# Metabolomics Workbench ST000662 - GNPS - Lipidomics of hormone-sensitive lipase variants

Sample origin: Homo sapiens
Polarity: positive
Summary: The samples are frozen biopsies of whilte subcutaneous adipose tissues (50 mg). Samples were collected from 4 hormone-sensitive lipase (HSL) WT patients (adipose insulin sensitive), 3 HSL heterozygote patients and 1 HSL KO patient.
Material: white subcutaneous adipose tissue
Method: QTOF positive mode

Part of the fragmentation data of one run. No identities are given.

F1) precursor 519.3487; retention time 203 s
strong (>30%): 519.3509
medium (5-30%): 59.0644 443.3507 459.3479 461.3616 483.3956 501.3637 501.3999
weak (<5%): 363.2641 484.3642

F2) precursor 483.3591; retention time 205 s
strong (>30%): 59.0652 195.0322 307.3000 308.2997 378.9725 441.3246 465.3542 466.3611 466.3908
medium (5-30%): 442.3296

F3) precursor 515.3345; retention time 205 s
strong (>30%): 515.3328
medium (5-30%): 453.3319 471.3427
weak (<5%): 59.0661 231.0956 231.1080 237.0814 417.2571 455.3131 455.3448

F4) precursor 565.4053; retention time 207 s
strong (>30%): 195.0368 371.0558 565.4048
medium (5-30%): 116.9689 310.9948 329.0081
weak (<5%): 268.9511 353.0414 372.0602 547.3946

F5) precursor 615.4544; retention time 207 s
strong (>30%): 615.4559
medium (5-30%): 133.0858 556.1667 557.1631 606.9449
weak (<5%): 89.0618 177.1117 221.1396 385.3666 607.4438

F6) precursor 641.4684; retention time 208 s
strong (>30%): 583.4146 641.4691
medium (5-30%): 59.0639 195.0352 332.2956 429.3702 447.3791
weak (<5%): 371.0515 389.0644 565.3912

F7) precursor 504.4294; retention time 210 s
strong (>30%): 428.3643 446.3751 504.4286
medium (5-30%): 165.0913 195.0356
weak (<5%): 59.0643 164.0827

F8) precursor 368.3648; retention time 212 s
strong (>30%): 59.0640
medium (5-30%): 351.3277 368.3625
weak (<5%): 101.0621 149.0244 213.1266 225.1217 307.9898 351.1940 351.2339

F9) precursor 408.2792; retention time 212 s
strong (>30%): 149.0236 348.2582 391.2814 408.2774
medium (5-30%): 167.0332 195.0342 214.1543 251.0460 279.1574 391.3426

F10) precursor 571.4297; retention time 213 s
strong (>30%): 571.4295
medium (5-30%): 89.0616 133.0864 177.1115 195.0355 498.1518 562.9160 563.4156
weak (<5%): 265.1650 547.3240

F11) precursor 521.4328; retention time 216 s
strong (>30%): 59.0639 521.4293
medium (5-30%): 165.0907 427.3583 444.3587 445.3622 503.4192
weak (<5%): 177.0920 461.2595 503.3113

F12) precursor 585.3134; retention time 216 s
strong (>30%): 195.0355
medium (5-30%): 116.9684 585.3113
weak (<5%): 134.9772 198.1311 493.3649 505.3609 567.4121
